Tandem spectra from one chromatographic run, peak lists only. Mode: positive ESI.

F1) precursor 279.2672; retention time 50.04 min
(145.0854,17)
(149.1183,449)
(191.1233,12)
(201.0855,59)
(205.1519,307)
(219.1099,999)
(222.2108,26)
(223.0855,17)
(233.1793,17)
(243.1379,16)
(251.0317,25)
(251.7751,22)
(261.1483,35)

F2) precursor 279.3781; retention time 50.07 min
(149.1206,776)
(191.1456,76)
(201.0821,311)
(201.2544,25)
(205.1647,225)
(219.1312,999)
(223.0982,33)
(237.9917,33)
(256.3047,22)
(261.9922,25)

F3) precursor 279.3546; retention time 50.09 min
(149.1214,836)
(191.0856,33)
(201.1351,94)
(205.0943,439)
(215.1797,12)
(219.1196,999)
(223.1938,41)
(237.1481,18)
(251.1151,41)
(258.9917,23)

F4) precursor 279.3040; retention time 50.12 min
(149.1266,999)
(191.0230,45)
(201.1294,78)
(205.1107,573)
(215.0544,19)
(219.1027,798)
(223.0980,23)
(243.2730,39)
(247.0542,18)
(250.8359,27)
(256.1319,35)
(261.1794,49)

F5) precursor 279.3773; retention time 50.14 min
(149.1219,844)
(167.1479,29)
(190.9914,14)
(201.1160,147)
(204.0543,53)
(205.0038,389)
(205.1897,185)
(219.1474,999)
(223.1796,35)
(233.0852,18)
(243.2427,53)
(247.1486,22)
(251.9285,18)
(255.9915,14)
(273.8672,21)

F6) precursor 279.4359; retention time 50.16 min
(149.1056,739)
(199.0546,22)
(201.1115,204)
(205.1719,291)
(219.1738,999)
(219.9294,25)
(223.1796,16)
(237.9915,20)
(243.2422,25)
(250.9608,29)
(257.1169,20)
(259.8670,21)
(261.2736,13)

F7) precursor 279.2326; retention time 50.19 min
(149.1126,679)
(154.1483,19)
(191.1794,19)
(201.1449,122)
(204.1482,39)
(205.1591,373)
(219.1336,999)
(223.2118,16)
(235.1170,48)
(251.0089,100)

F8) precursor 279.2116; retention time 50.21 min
(149.1280,782)
(159.1472,17)
(166.2107,11)
(167.1166,13)
(201.1068,99)
(205.1255,337)
(219.1266,999)
(223.2665,29)
(241.8978,13)
(251.0544,57)
(256.0230,36)

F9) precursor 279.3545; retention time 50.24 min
(149.1239,705)
(167.1322,57)
(187.1167,14)
(191.1371,57)
(195.2106,67)
(201.0506,106)
(205.1598,177)
(219.1143,999)
(236.1481,19)
(254.0230,20)
(261.1702,61)

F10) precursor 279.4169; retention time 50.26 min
(149.1340,986)
(171.0842,18)
(173.0549,29)
(191.1483,88)
(195.1481,37)
(201.1146,143)
(205.1102,638)
(219.1256,999)
(223.1477,29)
(235.0861,11)
(243.1483,30)
(251.2386,20)

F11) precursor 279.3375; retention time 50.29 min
(149.1421,999)
(167.1166,11)
(190.9296,21)
(201.1173,117)
(205.0900,706)
(219.1425,932)
(232.2103,17)
(250.8977,10)
(266.9606,75)

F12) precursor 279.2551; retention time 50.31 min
(149.1332,806)
(167.1168,37)
(185.1164,12)
(187.1792,16)
(201.1348,151)
(203.8041,13)
(205.1146,219)
(219.1103,999)
(255.9828,48)
(261.1172,23)
(276.9915,14)

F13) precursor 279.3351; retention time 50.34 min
(149.1026,850)
(199.0232,32)
(199.2562,16)
(201.0713,155)
(205.1749,431)
(219.1356,999)
(220.2420,14)
(223.1482,107)
(233.2418,32)
(243.1797,14)
(250.9555,66)
(256.0547,12)
(261.2319,40)

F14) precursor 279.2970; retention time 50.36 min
(149.1527,673)
(167.0231,17)
(191.0968,37)
(195.1783,11)
(198.9918,33)
(201.1576,148)
(203.9297,19)
(204.9741,150)
(205.2304,89)
(219.1187,999)
(223.1165,14)
(243.2110,27)
(251.0231,12)
(263.2109,32)

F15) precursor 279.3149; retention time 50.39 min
(149.0931,759)
(167.1235,35)
(191.1098,43)
(199.1176,11)
(201.0903,258)
(205.1176,264)
(219.1313,999)
(243.1975,53)
(261.2732,56)
(262.1802,13)

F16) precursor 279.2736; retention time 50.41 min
(129.0545,27)
(149.1133,999)
(195.2420,49)
(201.1321,113)
(205.1388,288)
(219.1398,541)
(233.1742,38)
(254.9922,29)
(261.1483,15)

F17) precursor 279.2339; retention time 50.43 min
(149.1354,746)
(170.8709,27)
(201.0941,149)
(204.2420,16)
(205.1833,256)
(215.9293,10)
(217.1320,35)
(219.1381,999)
(222.2103,10)
(233.2094,41)
(261.3046,26)

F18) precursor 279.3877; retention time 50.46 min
(149.1179,999)
(150.8659,10)
(191.0544,15)
(201.1469,275)
(204.2599,27)
(205.1338,424)
(207.1164,11)
(219.1113,932)
(219.8360,20)
(222.9648,59)
(237.7773,13)
(238.1448,26)
(242.9348,38)
(243.1322,22)
(252.7422,39)
(254.9023,28)
(256.9922,10)
(261.0859,22)
(261.3152,16)

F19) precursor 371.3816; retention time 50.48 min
(147.1293,999)
(241.2784,385)
(258.8040,87)
(259.2596,516)
(269.3326,33)
(286.0233,67)
(300.2739,50)
(311.9285,42)
(312.9591,17)
(315.2426,211)
(343.0548,111)
(347.8358,235)
(353.3043,100)
(355.1568,703)
(355.4113,12)

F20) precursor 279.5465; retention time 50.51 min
(128.1484,21)
(149.1302,609)
(191.0898,34)
(201.1146,229)
(202.2107,33)
(204.7710,40)
(205.0748,431)
(215.0233,23)
(219.0826,999)
(220.0322,22)
(223.1611,63)
(263.1796,27)
(269.0100,57)

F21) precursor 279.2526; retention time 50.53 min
(149.1111,999)
(201.1124,124)
(205.1571,336)
(219.1034,543)
(256.0129,33)
(262.2424,15)

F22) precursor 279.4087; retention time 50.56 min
(145.1479,14)
(149.0755,775)
(183.0844,12)
(201.1275,173)
(205.1157,278)
(219.1251,999)
(223.1166,14)
(243.2114,39)
(256.7128,14)

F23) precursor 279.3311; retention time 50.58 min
(149.1379,999)
(155.0230,11)
(191.2114,49)
(201.0937,102)
(205.1546,462)
(214.0856,39)
(219.1109,730)
(223.2210,38)
(233.1484,28)
(234.1484,38)
(238.0063,13)
(250.9608,28)
(254.9915,12)
(255.9605,12)
(260.2109,17)
(261.3076,26)

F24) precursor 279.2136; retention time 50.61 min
(107.1171,14)
(149.1652,893)
(167.0233,31)
(191.1883,17)
(201.0682,210)
(205.1405,380)
(219.1324,999)
(220.9922,15)
(223.1222,46)
(237.2732,20)
(243.2421,35)
(250.1173,10)
(250.9296,39)
(255.0857,41)
(255.9608,33)
(260.2108,27)
(261.2106,21)
(274.0232,14)

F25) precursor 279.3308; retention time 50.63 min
(111.1171,62)
(149.1224,971)
(187.0856,41)
(191.2115,92)
(199.1481,22)
(201.0549,188)
(205.1509,344)
(215.1796,21)
(219.1453,999)
(223.1183,38)
(237.0546,19)
(256.0733,36)
(257.9293,40)
(260.9917,22)
(261.2542,37)

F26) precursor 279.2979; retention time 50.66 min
(149.1165,999)
(167.9299,23)
(179.0546,21)
(201.0836,166)
(205.0904,270)
(219.0921,707)
(223.2024,95)
(237.9920,21)
(243.1610,90)
(251.0856,31)

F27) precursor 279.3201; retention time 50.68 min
(149.1085,999)
(163.1483,25)
(167.1504,61)
(191.1696,41)
(199.0857,19)
(201.1152,105)
(202.1794,43)
(204.1293,18)
(205.1189,484)
(219.1065,645)
(223.1782,48)
(238.1172,19)
(243.2100,11)
(261.2640,27)
(267.9920,38)

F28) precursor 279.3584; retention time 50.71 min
(149.1192,659)
(167.0543,21)
(173.1478,13)
(191.2108,23)
(201.0993,120)
(205.1273,364)
(219.1109,999)
(233.1171,17)
(255.8708,30)
(256.0742,13)
(261.2555,32)
(270.1797,10)

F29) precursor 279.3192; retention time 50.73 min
(149.1308,999)
(191.0772,23)
(201.0939,139)
(204.2030,10)
(205.0798,406)
(219.0917,683)
(235.0853,12)
(243.2104,18)

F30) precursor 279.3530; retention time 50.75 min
(149.1163,935)
(167.1794,18)
(191.1792,19)
(201.1114,121)
(204.0243,12)
(205.1308,411)
(219.1134,999)
(223.0856,26)
(237.9916,18)
(255.9295,22)

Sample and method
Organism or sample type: Chlosyne lacinia
Method: positive mode, ion trap
Extract: methanol:water 7:3
Project: C.lacinia e T. diversifolia
